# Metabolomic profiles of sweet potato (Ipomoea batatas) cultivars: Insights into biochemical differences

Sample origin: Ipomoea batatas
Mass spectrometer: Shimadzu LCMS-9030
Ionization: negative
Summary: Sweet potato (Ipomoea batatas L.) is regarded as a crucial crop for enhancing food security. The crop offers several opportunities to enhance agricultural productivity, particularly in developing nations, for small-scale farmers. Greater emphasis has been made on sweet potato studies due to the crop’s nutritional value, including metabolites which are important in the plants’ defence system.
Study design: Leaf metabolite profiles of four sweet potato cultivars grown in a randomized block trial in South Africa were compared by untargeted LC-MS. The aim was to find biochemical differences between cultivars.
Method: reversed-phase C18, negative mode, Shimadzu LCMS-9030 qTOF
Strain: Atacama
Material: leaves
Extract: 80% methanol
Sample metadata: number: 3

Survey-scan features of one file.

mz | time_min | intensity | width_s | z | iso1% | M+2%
593.7836 | 6.44 | 1.1e3 | 2 | - | - | -
729.2459 | 6.44 | 1.0e3 | 5 | - | - | -
243.9866 | 6.44 | 1.0e3 | 7 | - | - | -
697.3665 | 6.44 | 2.4e3 | 7 | - | - | -
593.8472 | 6.44 | 1.8e3 | 4 | - | - | -
574.9665 | 6.44 | 1.8e3 | 2 | - | - | -
574.7712 | 6.44 | 1.5e3 | 2 | - | - | -
594.0716 | 6.44 | 1.3e3 | 2 | - | - | -
722.4486 | 6.44 | 1.3e3 | 2 | - | - | -
197.8075 | 6.44 | 1.2e3 | 4 | - | - | -
573.3033 | 6.44 | 1.0e3 | 3 | - | - | -
405.2767 | 6.45 | 3.9e3 | 6 | - | - | -
579.9415 | 6.45 | 3.5e3 | 14 | - | - | -
575.1916 | 6.45 | 2.9e3 | 2 | - | - | -
734.2414 | 6.45 | 1.7e3 | 5 | 1 | 72 | -
576.9005 | 6.45 | 1.5e3 | 2 | - | - | -
576.6053 | 6.45 | 1.3e3 | 1 | - | - | -
573.7648 | 6.45 | 1.2e3 | 3 | - | - | -
578.5057 | 6.45 | 3.8e3 | 14 | - | - | -
593.1621 | 6.45 | 2.6e3 | 2 | - | - | -
677.1951 | 6.45 | 2.2e3 | 11 | 1 | 49 | 63
576.6231 | 6.45 | 1.7e3 | 3 | - | - | -
576.5020 | 6.45 | 1.5e3 | 1 | - | - | -
573.4958 | 6.45 | 1.3e3 | 4 | - | - | -
573.9044 | 6.45 | 1.2e3 | 4 | - | - | -
572.7778 | 6.45 | 1.1e3 | 1 | - | - | -
572.5374 | 6.45 | 1.1e3 | 2 | - | - | -
579.8002 | 6.46 | 2.8e3 | 3 | 3 | 88 | -
576.8691 | 6.46 | 2.1e3 | 1 | - | - | -
573.1833 | 6.46 | 1.5e3 | 5 | - | - | -
581.5120 | 6.46 | 1.4e3 | 15 | - | - | -
576.1220 | 6.46 | 1.1e3 | 2 | - | - | -
580.7790 | 6.46 | 1.0e3 | 7 | - | - | -
195.8108 | 6.46 | 9.9e2 | 5 | - | - | -
579.8778 | 6.46 | 4.2e3 | 4 | - | - | -
574.1891 | 6.46 | 2.6e3 | 10 | - | - | -
576.8247 | 6.46 | 2.1e3 | 1 | - | - | -
579.7398 | 6.46 | 1.7e3 | 13 | - | - | -
581.0610 | 6.46 | 1.7e3 | 15 | - | - | -
574.7341 | 6.46 | 1.3e3 | 3 | - | - | -
572.9710 | 6.46 | 1.2e3 | 2 | - | - | -
574.0978 | 6.46 | 1.0e3 | 2 | - | - | -
579.4757 | 6.46 | 2.6e3 | 14 | - | - | -
579.5091 | 6.46 | 2.4e3 | 13 | - | - | -
574.8922 | 6.46 | 2.1e3 | 2 | - | - | -
573.0156 | 6.46 | 1.3e3 | 2 | - | - | -
575.0936 | 6.46 | 1.2e3 | 2 | - | - | -
572.2388 | 6.46 | 1.2e3 | 12 | - | - | -
576.5442 | 6.46 | 1.2e3 | 2 | - | - | -
576.0914 | 6.46 | 1.1e3 | 4 | - | - | -
575.8228 | 6.47 | 1.6e3 | 3 | - | - | -
581.0928 | 6.47 | 1.4e3 | 15 | 2 | 90 | -
582.0719 | 6.47 | 1.1e3 | 6 | - | - | -
573.7054 | 6.47 | 1.1e3 | 1 | - | - | -
580.6986 | 6.47 | 1.1e3 | 12 | 3 | 161 | -
573.5507 | 6.47 | 1.1e3 | 2 | - | - | -
576.7240 | 6.47 | 1.1e3 | 3 | - | - | -
575.0767 | 6.47 | 1.1e3 | 3 | 3 | 73 | -
579.6230 | 6.47 | 1.0e3 | 6 | - | - | -
594.7259 | 6.47 | 1.0e3 | 9 | - | - | -
574.8365 | 6.47 | 1.0e3 | 2 | 2 | 105 | -
579.1976 | 6.47 | 4.1e3 | 1 | - | - | -
697.2291 | 6.47 | 2.5e3 | 12 | - | - | -
574.6550 | 6.47 | 2.1e3 | 5 | - | - | -
574.7162 | 6.47 | 2.0e3 | 1 | - | - | -
575.2542 | 6.47 | 1.9e3 | 2 | - | - | -
574.4394 | 6.47 | 1.5e3 | 2 | - | - | -
573.5884 | 6.47 | 1.2e3 | 2 | - | - | -
580.9269 | 6.48 | 2.8e3 | 12 | - | - | -
674.1494 | 6.48 | 1.9e3 | 3 | 1 | 39 | 100
593.3514 | 6.48 | 1.8e3 | 4 | - | - | -
583.2648 | 6.48 | 1.1e3 | 2 | - | - | -
638.1726 | 6.48 | 2.3e3 | 5 | 1 | 36 | 91
576.8943 | 6.48 | 1.9e3 | 1 | - | - | -
576.1926 | 6.48 | 1.6e3 | 2 | - | - | -
574.9526 | 6.48 | 1.5e3 | 1 | - | - | -
572.8668 | 6.48 | 1.0e3 | 2 | 3 | 100 | -
574.8653 | 6.48 | 2.0e3 | 1 | - | - | -
576.6292 | 6.48 | 1.0e3 | 2 | - | - | -
309.1744 | 6.49 | 3.2e3 | 9 | 1 | 23 | -
576.8155 | 6.49 | 2.0e3 | 2 | - | - | -
575.8141 | 6.49 | 1.6e3 | 2 | - | - | -
575.1514 | 6.49 | 1.5e3 | 3 | - | - | -
681.2362 | 6.49 | 1.4e3 | 8 | - | - | -
575.7356 | 6.49 | 1.2e3 | 4 | - | - | -
698.2311 | 6.49 | 1.1e3 | 13 | - | - | -
562.9488 | 6.49 | 9.7e2 | 2 | - | - | -
604.1942 | 6.49 | 9.6e2 | 3 | - | - | -
560.0575 | 6.49 | 2.3e3 | 5 | 2 | 67 | -
574.6169 | 6.49 | 1.6e3 | 2 | - | - | -
636.2324 | 6.49 | 1.5e3 | 8 | - | - | -
575.6705 | 6.49 | 1.4e3 | 1 | - | - | -
580.3200 | 6.49 | 1.3e3 | 14 | - | - | -
560.6130 | 6.49 | 1.2e3 | 5 | - | - | -
575.5179 | 6.49 | 1.1e3 | 3 | - | - | -
573.9964 | 6.49 | 1.1e3 | 2 | - | - | -
575.6394 | 6.49 | 1.0e3 | 2 | - | - | -
574.5215 | 6.49 | 1.0e3 | 1 | - | - | -
602.1973 | 6.50 | 1.8e3 | 8 | - | - | -
579.1896 | 6.50 | 4.1e3 | 2 | - | - | -
577.6267 | 6.50 | 3.7e3 | 3 | - | - | -
559.9521 | 6.50 | 2.4e3 | 2 | - | - | -
559.7807 | 6.50 | 2.3e3 | 6 | 3 | 117 | -
559.6648 | 6.50 | 2.1e3 | 2 | 3 | 95 | -
577.5142 | 6.50 | 1.5e3 | 3 | - | - | -
575.0236 | 6.50 | 1.2e3 | 6 | - | - | -
560.5036 | 6.50 | 1.1e3 | 2 | - | - | -
556.2678 | 6.50 | 1.1e3 | 3 | - | - | -
574.7763 | 6.50 | 9.8e2 | 2 | - | - | -
559.4389 | 6.50 | 3.4e3 | 2 | - | - | -
559.8123 | 6.50 | 3.3e3 | 5 | - | - | -
560.0315 | 6.50 | 3.1e3 | 5 | - | - | -
559.4970 | 6.50 | 2.8e3 | 4 | 2 | 73 | -
560.1665 | 6.50 | 2.6e3 | 3 | 2 | 37 | -
279.1636 | 6.50 | 1.8e3 | 9 | - | - | -
561.3688 | 6.50 | 1.0e3 | 6 | - | - | -
501.6452 | 6.50 | 9.9e2 | 3 | - | - | -
578.4240 | 6.51 | 3.2e3 | 4 | - | - | -
559.9848 | 6.51 | 2.4e3 | 4 | - | - | -
549.7760 | 6.51 | 1.3e3 | 1 | - | - | -
559.8986 | 6.51 | 2.6e3 | 5 | - | - | -
559.8653 | 6.51 | 2.5e3 | 2 | 3 | 78 | -
578.3941 | 6.51 | 2.2e3 | 3 | - | - | -
561.4028 | 6.51 | 2.0e3 | 5 | - | - | -
576.2581 | 6.51 | 1.3e3 | 4 | - | - | -
576.9586 | 6.52 | 1.9e3 | 5 | - | - | -
575.1157 | 6.52 | 1.7e3 | 3 | - | - | -
574.8043 | 6.52 | 1.3e3 | 1 | - | - | -
560.4187 | 6.52 | 1.1e3 | 2 | - | - | -
576.6825 | 6.52 | 1.0e3 | 3 | - | - | -
550.9914 | 6.52 | 9.9e2 | 4 | - | - | -
559.9289 | 6.52 | 2.8e3 | 4 | - | - | -
575.1909 | 6.52 | 2.1e3 | 5 | - | - | -
576.9171 | 6.52 | 1.8e3 | 2 | - | - | -
560.5864 | 6.52 | 1.3e3 | 4 | - | - | -
595.0469 | 6.52 | 1.1e3 | 7 | - | - | -
575.6479 | 6.52 | 1.1e3 | 2 | - | - | -
574.5343 | 6.52 | 1.4e3 | 1 | - | - | -
575.6997 | 6.53 | 1.3e3 | 3 | - | - | -
595.9366 | 6.53 | 1.2e3 | 3 | - | - | -
559.7250 | 6.53 | 2.0e3 | 5 | - | - | -
569.2744 | 6.53 | 2.0e3 | 9 | - | - | -
593.3430 | 6.53 | 1.4e3 | 3 | - | - | -
576.7738 | 6.53 | 1.2e3 | 2 | - | - | -
566.2763 | 6.53 | 1.2e3 | 8 | - | - | -
277.1538 | 6.54 | 3.3e3 | 5 | - | - | -
576.7823 | 6.54 | 1.9e3 | 3 | - | - | -
593.8036 | 6.54 | 2.0e3 | 2 | 3 | 119 | -
594.2278 | 6.54 | 1.6e3 | 10 | - | - | -
593.9113 | 6.54 | 1.3e3 | 2 | - | - | -
576.6575 | 6.54 | 1.2e3 | 2 | - | - | -
605.1851 | 6.54 | 1.2e3 | 5 | - | - | -
561.2232 | 6.54 | 1.0e3 | 2 | - | - | -
593.1663 | 6.55 | 4.0e3 | 3 | - | - | -
593.8750 | 6.55 | 1.1e3 | 1 | - | - | -
594.9612 | 6.55 | 1.1e3 | 6 | - | - | -
542.2511 | 6.55 | 4.0e3 | 7 | - | - | -
593.1365 | 6.55 | 3.3e3 | 2 | - | - | -
136.8915 | 6.55 | 1.0e3 | 10 | - | - | -
991.5820 | 6.55 | 1.9e3 | 5 | 1 | 64 | -
593.2146 | 6.55 | 1.8e3 | 6 | - | - | -
574.2467 | 6.55 | 1.6e3 | 6 | - | - | -
575.2498 | 6.55 | 1.6e3 | 4 | - | - | -
477.2729 | 6.55 | 1.1e3 | 9 | - | - | -
594.9317 | 6.56 | 1.1e3 | 7 | - | - | -
576.8820 | 6.56 | 9.9e2 | 1 | - | - | -
593.1988 | 6.56 | 2.7e3 | 4 | 1 | 45 | -
573.2458 | 6.56 | 2.5e3 | 8 | - | - | -
593.8363 | 6.56 | 1.7e3 | 1 | - | - | -
593.7474 | 6.56 | 1.1e3 | 2 | - | - | -
593.1545 | 6.57 | 4.1e3 | 3 | - | - | -
577.7069 | 6.57 | 3.7e3 | 1 | - | - | -
364.2498 | 6.57 | 2.8e3 | 6 | 1 | 29 | -
574.5952 | 6.57 | 1.0e3 | 2 | - | - | -
579.9091 | 6.57 | 3.3e3 | 1 | - | - | -
540.2360 | 6.57 | 1.2e3 | 8 | - | - | -
508.2674 | 6.57 | 1.0e3 | 6 | - | - | -
593.8664 | 6.58 | 2.0e3 | 4 | 3 | 60 | -
560.1415 | 6.58 | 1.7e3 | 3 | - | - | -
579.8581 | 6.58 | 1.2e3 | 2 | - | - | -
648.2624 | 6.58 | 1.2e3 | 5 | - | - | -
543.2550 | 6.58 | 1.1e3 | 7 | - | - | -
651.2329 | 6.58 | 9.7e2 | 7 | - | - | -
610.2378 | 6.58 | 1.1e3 | 5 | - | - | -
687.2331 | 6.58 | 2.9e3 | 6 | - | - | -
729.2483 | 6.58 | 1.3e3 | 8 | - | - | -
577.9392 | 6.59 | 2.3e3 | 2 | - | - | -
593.7207 | 6.59 | 1.2e3 | 1 | - | - | -
594.9882 | 6.59 | 1.2e3 | 6 | - | - | -
593.7781 | 6.59 | 9.6e2 | 3 | - | - | -
594.1721 | 6.59 | 1.7e3 | 5 | - | - | -
557.1283 | 6.59 | 1.1e3 | 3 | - | - | -
500.2724 | 6.60 | 2.7e3 | 7 | - | - | -
773.3727 | 6.60 | 1.1e3 | 2 | - | - | -
988.5798 | 6.60 | 3.0e3 | 7 | 1 | 57 | -
559.7449 | 6.60 | 1.9e3 | 2 | - | - | -
688.2351 | 6.60 | 1.9e3 | 6 | - | - | -
561.5511 | 6.60 | 1.3e3 | 6 | - | - | -
557.2939 | 6.60 | 1.3e3 | 2 | - | - | -
550.0851 | 6.60 | 1.1e3 | 4 | - | - | -
